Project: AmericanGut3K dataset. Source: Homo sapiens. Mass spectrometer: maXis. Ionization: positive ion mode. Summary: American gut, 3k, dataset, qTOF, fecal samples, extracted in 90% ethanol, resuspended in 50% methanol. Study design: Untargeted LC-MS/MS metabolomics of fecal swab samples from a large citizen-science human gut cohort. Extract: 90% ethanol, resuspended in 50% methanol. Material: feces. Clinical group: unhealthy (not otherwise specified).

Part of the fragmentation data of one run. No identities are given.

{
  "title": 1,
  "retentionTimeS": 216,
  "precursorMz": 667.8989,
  "productMz": [80.0538,89.0606,111.0728,117.0957,133.0868,144.0778,177.1130,184.1102,188.1095,193.0468,210.1165,221.1376,232.1324,237.0743,251.0764,283.1779,284.1606,397.2521,472.9440,525.3064,540.3245,622.0271,656.9056,659.3775,659.8918,665.4235,665.9168,667.8945],
  "abundance": [0.07,0.61,0.08,0.08,0.63,0.18,0.43,0.09,0.08,0.08,0.07,0.28,0.07,0.11,0.07,0.09,0.08,0.07,0.09,0.09,0.09,0.15,0.16,0.26,0.22,0.36,0.08,1.00]
}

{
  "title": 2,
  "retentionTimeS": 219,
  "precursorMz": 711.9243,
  "productMz": [89.0601,118.0983,133.0868,144.0769,149.0259,157.0924,177.1155,179.0094,188.1045,193.0452,215.0523,237.0760,254.1417,295.6898,319.1762,342.1925,475.2487,514.2371,523.2856,562.3294,646.1929,671.1193,677.2061,701.4428,703.4093,709.4476,709.9483,711.9226],
  "abundance": [0.23,0.06,0.36,0.15,0.08,0.06,0.14,0.05,0.09,0.07,0.05,0.09,0.07,0.07,0.05,0.07,0.05,0.05,0.08,0.05,0.07,0.07,0.06,0.10,0.06,0.44,0.21,1.00]
}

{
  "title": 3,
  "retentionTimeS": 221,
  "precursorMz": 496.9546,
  "productMz": [89.0597,133.0880,137.0633,144.0762,166.0917,177.1123,179.0227,188.1012,189.0438,199.0895,212.1378,219.1118,232.1338,248.1093,254.1437,269.1199,309.1618,339.6570,461.9272,476.7561,483.9443,491.9110],
  "abundance": [0.95,0.75,0.20,0.61,1.00,0.61,0.18,0.78,0.29,0.28,0.18,0.30,0.34,0.20,0.24,0.25,0.18,0.23,0.19,0.19,0.28,0.19]
}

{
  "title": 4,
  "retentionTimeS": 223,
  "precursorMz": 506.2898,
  "productMz": [89.0610,90.0627,102.0671,107.0717,124.0780,131.0672,133.0874,144.0770,146.1030,147.0405,155.0987,166.0928,171.1176,177.1121,188.1010,199.1213,210.1178,232.1334,233.0700,233.1327,233.7890,243.1556,254.1423,265.1466,276.1429,485.7579,502.9743,503.5966],
  "abundance": [1.00,0.17,0.19,0.15,0.16,0.13,0.67,0.67,0.15,0.11,0.18,0.74,0.11,0.78,0.62,0.15,0.53,0.22,0.13,0.17,0.11,0.16,0.25,0.16,0.11,0.11,0.11,0.15]
}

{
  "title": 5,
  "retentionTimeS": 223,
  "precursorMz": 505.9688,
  "productMz": [80.0551,87.0402,89.0597,102.0684,117.0905,124.0821,131.0727,133.0856,144.0830,146.0951,155.1008,166.0898,168.1072,177.1122,178.1167,188.1036,190.1208,199.1270,200.1238,210.1198,219.1180,221.1381,232.1251,240.1226,283.1834,326.2334,384.7213,503.5984],
  "abundance": [0.15,0.06,0.67,0.29,0.11,0.29,0.12,1.00,0.12,0.24,0.30,0.15,0.13,0.58,0.05,0.12,0.05,0.16,0.04,0.06,0.10,0.20,0.05,0.05,0.05,0.05,0.04,0.06]
}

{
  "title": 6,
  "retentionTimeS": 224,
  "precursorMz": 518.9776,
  "productMz": [80.0577,83.8895,89.0596,102.0679,107.0727,124.0792,133.0869,144.0793,146.0944,158.0892,166.0881,168.1112,177.1116,178.1207,188.1031,196.0871,204.7698,206.8333,210.1181,221.1395,232.1340,239.1578,251.0893,263.1494,309.1735,395.3653,475.8786,497.1296],
  "abundance": [0.11,0.10,1.00,0.12,0.19,0.17,0.37,0.18,0.20,0.09,0.24,0.09,0.40,0.08,0.26,0.07,0.14,0.07,0.27,0.19,0.36,0.13,0.10,0.09,0.07,0.08,0.08,0.10]
}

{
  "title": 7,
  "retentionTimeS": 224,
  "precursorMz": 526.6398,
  "productMz": [80.0539,89.0596,124.0792,133.0873,138.0343,155.0946,166.0961,177.1122,182.0503,188.1052,199.1242,210.1150,221.1362,239.1503,243.1584,249.7943,254.1442,265.1493,287.1601,320.1788,323.8493,382.8828,405.2172,419.2236,518.9874,520.6321,526.6420],
  "abundance": [0.18,1.00,0.27,0.53,0.12,0.11,0.31,0.45,0.16,0.20,0.26,0.18,0.21,0.11,0.16,0.10,0.24,0.21,0.12,0.11,0.14,0.11,0.15,0.16,0.15,0.12,0.27]
}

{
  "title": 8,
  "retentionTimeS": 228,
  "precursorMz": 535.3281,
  "productMz": [80.0552,89.0604,90.0639,102.0690,109.0620,111.0730,121.8555,124.0828,131.0683,133.0868,146.0949,155.1006,166.0900,168.1116,177.1133,199.1292,219.1238,221.1384,230.1607,239.1474,329.9616,372.2444,440.2224,460.2846,505.2827,518.6173,529.3576,533.2890],
  "abundance": [0.32,1.00,0.11,0.17,0.09,0.11,0.13,0.33,0.10,0.77,0.13,0.24,0.16,0.18,0.89,0.37,0.11,0.26,0.09,0.10,0.13,0.09,0.09,0.13,0.11,0.11,0.11,0.11]
}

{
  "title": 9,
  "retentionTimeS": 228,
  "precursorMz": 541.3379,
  "productMz": [89.0612,102.0685,103.0368,124.0816,133.0877,133.9697,137.0648,139.0699,144.0781,146.0929,151.0640,166.0881,175.0938,177.1122,188.1096,199.0823,199.1312,221.1432,239.1279,241.8186,243.1405,276.1028,276.1597,300.1540,301.8402,453.2311,481.2689,498.2137],
  "abundance": [0.90,0.09,0.21,0.19,1.00,0.12,0.14,0.09,0.10,0.36,0.17,0.09,0.11,0.45,0.20,0.10,0.26,0.22,0.09,0.11,0.12,0.15,0.11,0.09,0.10,0.14,0.11,0.09]
}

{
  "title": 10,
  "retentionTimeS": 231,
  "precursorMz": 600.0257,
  "productMz": [89.0610,132.1130,133.0846,134.0917,141.0013,144.0787,166.0940,168.1093,177.1118,188.0976,199.0990,199.1243,208.1282,210.1194,215.1247,221.1418,243.1618,245.1410,254.1448,276.1468,283.1461,287.1831,293.1415,298.1686,327.0754,394.2195,397.2350,529.3366],
  "abundance": [0.59,0.12,1.00,0.10,0.09,0.17,0.26,0.18,0.61,0.19,0.12,0.12,0.09,0.14,0.19,0.33,0.09,0.12,0.23,0.09,0.13,0.12,0.08,0.18,0.11,0.10,0.08,0.09]
}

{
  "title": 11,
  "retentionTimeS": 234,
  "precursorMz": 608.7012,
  "productMz": [80.0533,89.0611,91.0624,124.0844,131.0716,133.0852,142.9423,146.0975,148.0406,159.1055,166.0914,177.1141,190.1087,199.1295,217.1066,221.1454,232.1347,243.1534,265.1512,382.1982,437.2102,484.5443,485.2463,491.1687,491.9758,497.0401,507.9530,606.6683],
  "abundance": [0.11,0.45,0.13,0.10,0.11,1.00,0.10,0.14,0.12,0.11,0.12,0.62,0.10,0.11,0.16,0.11,0.10,0.46,0.12,0.11,0.11,0.15,0.12,0.12,0.10,0.10,0.12,0.11]
}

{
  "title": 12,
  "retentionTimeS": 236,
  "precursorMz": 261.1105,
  "productMz": [93.0683,131.0851,135.0819,200.0980,205.0776,219.1071,231.0396,239.0783,252.0362,261.1112],
  "abundance": [0.06,0.08,0.06,0.10,0.08,0.10,0.14,0.11,0.10,1.00]
}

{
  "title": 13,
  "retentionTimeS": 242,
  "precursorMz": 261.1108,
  "productMz": [131.0038,137.1619,137.9621,165.0062,190.0257,214.2223,215.2226,242.1313,242.2053,261.1108],
  "abundance": [0.04,0.05,0.03,0.03,0.04,0.09,0.03,0.04,0.05,1.00]
}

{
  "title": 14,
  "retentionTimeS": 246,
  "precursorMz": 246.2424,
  "productMz": [124.0864,146.9236,148.0868,149.0239,188.1400,207.0158,218.8967,241.0744,246.2442],
  "abundance": [0.15,0.08,0.07,0.07,0.06,0.06,0.11,0.05,1.00]
}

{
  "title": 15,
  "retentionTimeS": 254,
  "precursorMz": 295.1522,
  "productMz": [95.0828,135.1195,155.1048,165.0708,203.1159,214.1542,214.1895,215.1834,234.1241,235.1330,237.1146,237.1491,251.8789,255.9331,259.2040,261.8506,276.2249,277.2250,293.1409,295.1553],
  "abundance": [0.10,0.09,0.06,0.08,0.07,0.10,0.06,0.05,0.08,0.15,0.13,0.05,0.08,0.07,0.07,0.05,0.05,0.06,0.08,1.00]
}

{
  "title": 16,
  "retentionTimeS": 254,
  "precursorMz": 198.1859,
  "productMz": [79.0558,83.0473,113.0930,114.9719,128.1398,151.1133,169.0016,174.9807,198.1870],
  "abundance": [0.10,0.05,0.09,0.13,0.06,0.08,0.10,0.09,1.00]
}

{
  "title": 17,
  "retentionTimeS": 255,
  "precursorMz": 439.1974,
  "productMz": [113.0911,120.0848,121.0656,133.0979,159.1147,161.0961,165.0366,181.0856,183.1440,195.1270,202.1044,207.0661,228.1318,255.1742,259.1324,291.0028,297.1792,319.1512,320.1591,338.1703,359.2570,377.1420,379.1730,381.1435,383.0146,384.1887,437.1672,439.1955],
  "abundance": [0.03,0.03,0.02,0.04,0.02,0.03,0.03,0.02,0.03,0.03,0.03,0.02,0.02,0.03,0.07,0.05,0.03,0.07,0.03,0.03,0.03,0.03,0.23,0.03,0.02,0.03,0.07,1.00]
}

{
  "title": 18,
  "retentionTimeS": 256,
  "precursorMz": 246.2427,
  "productMz": [106.0791,116.0630,124.0888,188.9241,200.9922,203.0775,206.1400,227.2265,227.9018,228.2371,229.2325,246.2445],
  "abundance": [0.05,0.04,0.10,0.03,0.07,0.04,0.05,0.05,0.03,0.06,0.05,1.00]
}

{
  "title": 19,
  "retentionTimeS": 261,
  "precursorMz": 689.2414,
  "productMz": [89.0580,97.0667,115.9586,153.0980,156.9825,160.0354,186.1228,193.0587,209.1185,210.2409,228.9561,246.9826,276.9990,302.1292,387.1013,428.1089,437.2236,455.7686,501.1648,501.2012,538.2253,606.3608,621.8411,621.9042,635.2292,680.8909,687.2990,689.2428],
  "abundance": [0.07,0.11,0.08,0.11,0.08,0.10,0.08,0.08,0.07,0.07,0.09,0.09,0.11,0.07,0.08,0.09,0.07,0.09,0.08,0.08,0.08,0.08,0.08,0.10,0.07,0.08,0.07,1.00]
}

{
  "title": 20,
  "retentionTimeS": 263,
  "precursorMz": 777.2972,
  "productMz": [129.1026,171.1194,177.1055,178.1195,193.0300,207.0046,235.1303,245.0684,345.1372,375.8715,385.0926,386.1004,395.2567,398.4413,430.1200,432.1246,437.2547,444.0114,538.1125,546.8359,559.2086,579.9685,618.2816,660.4034,699.3340,773.3395,774.3451,777.2946],
  "abundance": [0.03,0.04,0.03,0.02,0.02,0.02,0.03,0.02,0.02,0.02,0.08,0.03,0.02,0.05,0.02,0.03,0.02,0.03,0.03,0.03,0.02,0.02,0.03,0.03,0.03,0.09,0.03,1.00]
}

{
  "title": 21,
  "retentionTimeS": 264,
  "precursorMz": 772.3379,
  "productMz": [79.0512,89.0606,91.0567,136.1510,159.1197,173.1376,193.0493,215.0288,215.1352,232.0832,237.0752,247.8775,341.0273,341.0611,344.1327,377.0525,385.0923,386.0983,387.0788,415.7802,429.1144,430.1152,519.2420,593.0909,755.3102,769.3986,770.0511,772.3354],
  "abundance": [0.07,0.09,0.10,0.07,0.07,0.11,0.07,0.07,0.07,0.07,0.19,0.09,0.09,0.11,0.07,0.08,1.00,0.24,0.07,0.08,0.16,0.12,0.07,0.08,0.13,0.07,0.07,0.33]
}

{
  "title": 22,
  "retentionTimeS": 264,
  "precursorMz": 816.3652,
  "productMz": [89.0600,133.0857,166.0933,182.9970,183.1178,193.0533,220.0548,237.0755,259.2084,276.1668,341.0607,359.0703,360.0746,363.8922,385.0915,386.0921,412.9993,429.1262,430.0981,473.1413,474.1667,585.4325,689.2344,799.3303,800.3411,813.2403,813.8985,816.3702],
  "abundance": [0.19,0.13,0.09,0.10,0.09,0.53,0.09,0.22,0.08,0.14,0.14,0.10,0.10,0.11,1.00,0.16,0.10,0.45,0.09,0.10,0.12,0.10,0.09,0.19,0.16,0.10,0.13,0.74]
}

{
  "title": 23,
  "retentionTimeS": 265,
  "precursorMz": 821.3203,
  "productMz": [85.0514,117.0906,129.0755,133.0846,140.9273,193.0476,215.0329,235.2124,251.2336,287.1356,318.1431,325.1995,371.0744,385.0953,386.0954,401.1095,473.1463,474.1386,482.1420,559.2446,563.1218,585.1929,603.3847,647.2383,661.6074,817.3459,817.3834,821.3226],
  "abundance": [0.06,0.06,0.05,0.09,0.04,0.06,0.09,0.05,0.04,0.05,0.06,0.04,0.04,0.12,0.09,0.04,0.07,0.05,0.05,0.06,0.05,0.05,0.05,0.05,0.05,0.06,0.06,1.00]
}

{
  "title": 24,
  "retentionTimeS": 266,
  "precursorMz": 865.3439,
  "productMz": [117.0914,177.0109,177.1142,263.0887,304.9544,314.0804,336.9229,385.2266,386.0934,388.1065,430.1178,433.0913,439.1907,447.1222,473.1474,482.0479,487.3049,497.0692,577.1509,742.6430,774.4482,787.4380,798.0193,853.0763,861.3348,861.4194,862.3928,865.3470],
  "abundance": [0.04,0.03,0.03,0.03,0.04,0.04,0.04,0.03,0.07,0.03,0.07,0.03,0.05,0.04,0.06,0.04,0.05,0.05,0.05,0.04,0.04,0.03,0.04,0.04,0.04,0.05,0.07,1.00]
}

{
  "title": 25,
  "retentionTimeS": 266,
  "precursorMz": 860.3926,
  "productMz": [125.1001,133.0858,191.0957,193.0479,209.1373,227.1369,245.1032,270.0615,341.0685,359.0801,385.0951,386.0948,426.1939,429.1207,430.1228,472.2771,474.1538,494.2996,519.1641,548.9968,623.0905,660.0483,738.4732,821.3057,843.3826,857.5366,858.3075,860.3908],
  "abundance": [0.10,0.07,0.08,0.24,0.08,0.07,0.08,0.07,0.10,0.19,1.00,0.14,0.09,0.20,0.08,0.08,0.09,0.08,0.07,0.07,0.09,0.09,0.09,0.09,0.12,0.11,0.09,0.81]
}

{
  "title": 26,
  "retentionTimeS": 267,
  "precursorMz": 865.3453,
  "productMz": [98.9203,133.1035,166.0736,175.0788,193.0587,266.2021,345.1749,360.0804,373.1445,384.2083,423.2110,493.1072,517.1766,543.4531,626.0789,674.4456,679.6630,689.1972,701.4756,703.3802,707.3061,771.3785,812.2347,824.3803,825.9313,842.7899,862.3723,865.3479],
  "abundance": [0.10,0.09,0.10,0.08,0.13,0.13,0.10,0.08,0.09,0.08,0.09,0.08,0.09,0.10,0.10,0.09,0.08,0.09,0.09,0.11,0.08,0.08,0.08,0.09,0.12,0.08,0.08,1.00]
}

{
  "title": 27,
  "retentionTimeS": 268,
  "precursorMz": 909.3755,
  "productMz": [179.1102,222.1170,223.1518,271.1743,277.1566,383.1008,385.0876,420.1756,430.1294,441.2105,449.1542,530.2798,551.2338,631.8510,650.3022,683.1373,690.9810,764.0259,766.2699,771.1909,867.3577,888.4120,899.3110,899.6009,905.4244,906.4027,907.4415,909.3740],
  "abundance": [0.06,0.05,0.05,0.07,0.05,0.05,0.09,0.06,0.06,0.05,0.05,0.05,0.05,0.05,0.05,0.06,0.05,0.05,0.06,0.06,0.06,0.05,0.05,0.06,0.09,0.09,0.06,1.00]
}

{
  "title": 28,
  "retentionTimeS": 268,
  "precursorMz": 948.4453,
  "productMz": [133.0856,134.0874,149.0147,153.0674,177.1111,220.1470,237.0723,276.2578,285.8747,341.0610,369.1548,383.2007,385.0910,386.1014,429.1183,455.1388,459.3236,517.1777,547.2056,583.2238,613.2018,633.2704,696.9947,761.2392,789.2313,921.8557,945.3546,948.4420],
  "abundance": [0.28,0.20,0.08,0.08,0.09,0.08,0.23,0.07,0.07,0.14,0.07,0.10,0.92,0.12,1.00,0.10,0.08,0.07,0.10,0.10,0.09,0.11,0.11,0.07,0.07,0.09,0.11,0.49]
}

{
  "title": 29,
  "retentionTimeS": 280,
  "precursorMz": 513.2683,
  "productMz": [81.0326,117.0508,130.0590,177.1132,220.0312,231.1878,235.9706,275.0888,283.2779,292.1613,294.7809,335.0258,339.2216,343.1145,403.0854,408.1097,464.9775,470.1979,511.1577,511.2229,511.2839,513.2632],
  "abundance": [0.09,0.08,0.08,0.07,0.09,0.05,0.07,0.06,0.10,0.14,0.06,0.05,0.06,0.08,0.06,0.07,0.08,0.05,0.09,0.22,0.10,1.00]
}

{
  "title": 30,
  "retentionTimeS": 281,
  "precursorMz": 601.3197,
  "productMz": [151.1118,154.0750,215.1309,217.1543,228.0917,293.1465,300.9249,331.2016,341.1931,359.1890,370.9411,467.2227,479.2252,485.2940,521.1649,522.1096,523.7792,525.1833,533.2514,539.2426,561.1848,564.1544,566.2220,568.2895,581.9637,599.2809,599.3692,601.3167],
  "abundance": [0.03,0.03,0.04,0.03,0.05,0.03,0.04,0.09,0.07,0.08,0.07,0.04,0.09,0.05,0.04,0.05,0.04,0.05,0.03,0.10,0.05,0.04,0.04,0.03,0.05,0.19,0.03,1.00]
}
